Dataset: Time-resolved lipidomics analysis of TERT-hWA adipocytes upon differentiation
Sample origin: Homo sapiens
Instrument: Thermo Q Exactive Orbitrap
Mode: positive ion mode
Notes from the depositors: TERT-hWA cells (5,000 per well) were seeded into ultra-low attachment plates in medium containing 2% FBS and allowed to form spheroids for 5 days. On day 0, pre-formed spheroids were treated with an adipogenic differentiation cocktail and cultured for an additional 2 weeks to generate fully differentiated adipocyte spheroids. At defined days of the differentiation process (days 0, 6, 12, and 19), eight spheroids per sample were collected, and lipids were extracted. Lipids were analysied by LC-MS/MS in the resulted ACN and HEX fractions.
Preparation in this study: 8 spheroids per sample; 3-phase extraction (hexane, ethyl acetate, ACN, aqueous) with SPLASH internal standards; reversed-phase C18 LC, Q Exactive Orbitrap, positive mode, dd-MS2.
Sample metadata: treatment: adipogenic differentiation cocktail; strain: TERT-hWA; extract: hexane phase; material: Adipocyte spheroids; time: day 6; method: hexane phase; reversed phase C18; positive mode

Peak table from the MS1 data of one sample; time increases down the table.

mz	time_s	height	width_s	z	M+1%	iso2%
310.2379	89	2.0e4	24	-	-	-
440.7261	89	1.8e4	16	-	-	-
538.6876	89	1.8e4	27	-	-	-
428.1992	89	1.7e4	32	-	-	-
283.8403	89	1.7e4	16	-	-	-
275.8583	89	1.7e4	13	-	-	-
328.8202	89	1.6e4	30	-	-	-
408.2601	89	1.6e4	48	-	-	-
273.1390	89	1.6e4	16	-	-	-
384.2749	92	2.6e5	19	1	29	-
343.1545	92	1.1e5	11	-	-	-
360.1808	92	1.0e5	11	-	-	-
366.2645	92	7.0e4	11	-	-	-
365.1365	92	6.6e4	11	-	-	-
382.8375	92	3.9e4	113	-	-	-
334.8372	92	3.8e4	155	-	-	-
293.2110	92	3.5e4	64	-	-	-
804.4904	92	3.2e4	11	-	-	-
322.8115	92	3.0e4	40	-	-	-
361.1987	92	2.5e4	13	-	-	-
398.2542	92	2.3e4	24	-	-	-
285.9643	92	2.2e4	24	-	-	-
524.6988	92	2.2e4	35	-	-	-
266.8498	92	2.1e4	72	-	-	-
484.7601	92	2.1e4	27	-	-	-
360.2749	92	1.9e4	22	-	-	-
326.8232	92	1.9e4	22	-	-	-
458.7867	92	1.8e4	48	-	-	-
294.1703	92	1.7e4	24	-	-	-
337.2012	95	1.8e5	11	-	-	-
354.2278	95	1.6e5	11	-	-	-
290.2846	95	7.7e4	14	-	-	-
390.7992	95	3.0e4	56	-	-	-
374.7660	95	2.5e4	56	-	-	-
466.7403	95	2.2e4	67	-	-	-
428.3016	95	1.9e4	27	-	-	-
338.8491	95	1.8e4	40	-	-	-
378.3218	97	7.6e4	11	-	-	-
358.2955	97	6.5e4	13	-	-	-
265.2167	97	5.2e4	16	-	-	-
294.2432	97	4.5e4	14	-	-	-
366.8071	97	3.5e4	166	-	-	-
340.2851	97	3.4e4	30	-	-	-
368.3162	97	3.3e4	16	-	-	-
313.2851	97	3.0e4	11	-	-	-
307.1902	97	2.7e4	22	-	-	-
336.8517	97	2.6e4	97	-	-	-
365.8157	97	2.2e4	35	-	-	-
416.3013	97	1.9e4	16	-	-	-
251.2008	100	9.5e4	11	-	-	-
351.0997	100	9.4e4	16	-	-	-
356.2799	100	8.3e4	27	1	21	-
551.3962	100	5.8e4	14	-	-	-
330.1703	100	4.4e4	16	-	-	-
408.7812	100	4.2e4	174	-	-	-
336.2383	100	2.2e4	16	-	-	-
388.3424	100	1.7e4	30	-	-	-
343.2592	103	5.7e4	11	-	-	-
314.3056	103	5.3e4	21	-	-	-
507.3699	105	1.2e5	16	2	52	-
529.3830	105	8.8e4	13	2	53	-
485.3566	108	1.6e5	13	2	53	-
269.2100	108	9.1e4	45	-	-	-
289.2164	108	5.0e4	19	-	-	-
426.3073	108	2.7e4	13	-	-	-
334.2743	108	2.3e4	11	-	-	-
356.3889	108	2.0e4	43	-	-	-
463.3434	111	2.5e5	13	2	41	-
368.2927	111	1.1e5	11	-	-	-
464.2863	111	8.9e4	11	-	-	-
492.3173	111	8.6e4	11	-	-	-
908.6522	111	6.5e4	13	-	-	-
338.2325	111	6.4e4	19	-	-	-
340.2611	111	6.0e4	11	-	-	-
311.2213	111	3.8e4	43	-	-	-
430.3172	111	3.5e4	24	-	-	-
309.2837	111	3.1e4	121	-	-	-
284.8379	111	3.1e4	99	-	-	-
460.7838	111	2.9e4	67	-	-	-
352.8244	111	2.7e4	110	-	-	-
346.2955	111	2.2e4	43	-	-	-
322.2746	111	1.6e4	16	-	-	-
820.6002	113	2.0e5	16	1	46	-
342.1679	113	1.4e5	11	-	-	-
864.6268	113	1.1e5	13	1	45	-
265.1439	113	9.6e4	11	-	-	-
310.2017	113	7.9e4	11	-	-	-
352.2486	113	7.8e4	11	-	-	-
658.4746	113	7.3e4	19	1	46	-
702.5010	113	4.5e4	19	-	-	-
384.2079	113	4.3e4	13	-	-	-
321.2424	113	4.3e4	21	-	-	-
746.5276	113	3.7e4	13	-	-	-
392.7960	113	3.4e4	102	-	-	-
342.8288	113	3.1e4	123	-	-	-
476.7693	113	2.9e4	139	-	-	-
354.2640	113	2.9e4	67	-	-	-
484.3851	113	2.6e4	11	-	-	-
420.8246	113	2.2e4	16	-	-	-
404.8393	113	1.9e4	37	-	-	-
399.2512	116	2.3e5	11	-	-	-
281.1731	116	1.5e5	13	-	-	-
273.1851	116	1.3e5	13	-	-	-
318.2431	116	8.0e4	13	-	-	-
276.2174	116	7.7e4	13	-	-	-
397.3041	116	7.0e4	16	-	-	-
336.1954	116	5.8e4	16	-	-	-
339.2532	116	4.2e4	27	-	-	-
440.3592	116	3.7e4	13	-	-	-
302.2693	116	2.5e4	48	-	-	-
614.4481	119	8.9e4	19	1	40	-
488.3591	119	3.5e4	16	-	-	-
396.3327	119	3.4e4	19	-	-	-
570.4223	121	1.6e5	19	1	27	-
386.2907	121	1.1e5	13	-	-	-
275.2373	121	7.8e4	13	-	-	-
338.3057	121	7.2e4	13	-	-	-
400.3065	121	4.6e4	24	-	-	-
372.3108	121	3.0e4	29	-	-	-
810.5585	121	2.7e4	11	-	-	-
296.2070	121	1.8e4	37	-	-	-
292.2567	121	1.6e4	16	-	-	-
544.7568	121	1.5e4	24	-	-	-
277.2165	124	2.5e5	13	-	-	-
526.3959	124	2.0e5	19	1	29	-
278.8936	124	6.4e4	150	-	-	-
331.2263	124	5.9e4	11	-	-	-
404.8201	124	4.5e4	180	-	-	-
766.5319	124	4.3e4	13	-	-	-
444.3328	124	3.9e4	24	-	-	-
318.1662	124	2.7e4	158	-	-	-
299.2011	124	2.3e4	13	-	-	-
260.1497	124	1.7e4	29	-	-	-
322.2954	127	1.7e5	19	1	15	-
348.8255	127	8.8e4	460	-	-	-
722.5056	127	8.3e4	16	1	44	-
300.8223	127	2.7e4	86	-	-	-
672.5266	127	2.2e4	48	-	-	-
482.3696	129	2.4e5	16	1	26	-
312.2534	129	1.6e5	13	-	-	-
291.1954	129	7.0e4	11	-	-	-
284.2221	129	5.9e4	13	-	-	-
327.3817	129	2.5e4	45	-	-	-
298.2379	129	1.9e4	19	-	-	-
310.2743	129	1.8e4	21	-	-	-
432.2809	129	1.8e4	24	-	-	-
273.1388	129	1.6e4	11	-	-	-
438.3431	132	2.5e5	19	1	27	-
678.4794	132	1.6e5	16	1	37	-
390.2853	132	1.5e5	11	-	-	-
362.2539	132	8.8e4	11	-	-	-
294.8660	132	7.8e4	193	-	-	-
367.2094	132	7.7e4	11	-	-	-
374.2901	132	7.3e4	19	-	-	-
466.3745	132	5.1e4	24	-	-	-
362.8661	132	3.8e4	150	-	-	-
298.2743	132	2.8e4	21	-	-	-
332.3314	132	2.5e4	19	-	-	-
374.3268	132	2.2e4	19	-	-	-
368.2799	135	1.6e5	11	-	-	-
261.2427	135	1.5e5	24	1	17	-
434.1702	135	1.5e5	24	1	28	-
329.2113	135	1.4e5	8	-	-	-
340.2486	135	1.3e5	11	-	-	-
389.1121	135	1.0e5	27	-	-	-
278.2693	135	8.1e4	21	-	-	-
253.2162	135	6.2e4	16	-	-	-
267.1597	135	5.6e4	27	-	-	-
411.0942	135	5.0e4	27	-	-	-
258.2794	135	3.3e4	16	-	-	-
406.1388	135	3.2e4	29	-	-	-
280.8905	135	2.7e4	73	-	-	-
488.7986	135	2.5e4	131	-	-	-
297.0827	135	2.3e4	19	-	-	-
394.3168	137	2.5e5	19	1	25	-
422.3481	137	1.2e5	19	1	22	-
376.2849	137	4.4e4	21	-	-	-
542.4271	137	2.3e4	11	-	-	-
391.1077	137	2.1e4	21	-	-	-
272.9447	137	1.7e4	27	-	-	-
378.3218	140	1.4e5	19	1	18	-
350.2905	140	8.8e4	19	-	-	-
362.8534	140	4.9e4	238	-	-	-
279.1955	140	4.4e4	22	-	-	-
283.2255	140	4.0e4	70	-	-	-
436.7977	140	3.3e4	112	-	-	-
507.3699	140	3.2e4	11	-	-	-
473.3453	140	3.0e4	11	-	-	-
498.4007	140	2.3e4	13	-	-	-
271.2270	140	2.0e4	56	-	-	-
420.8252	140	1.7e4	24	-	-	-
420.2600	143	5.0e4	13	-	-	-
368.8098	143	2.6e4	110	-	-	-
404.2649	143	2.3e4	105	-	-	-
290.1349	143	2.2e4	51	-	-	-
530.4058	145	1.1e5	14	1	35	-
429.3190	145	8.9e4	16	-	-	-
628.4635	145	8.4e4	11	-	-	-
453.3985	145	8.3e4	19	-	-	-
318.2641	145	7.7e4	8	-	-	-
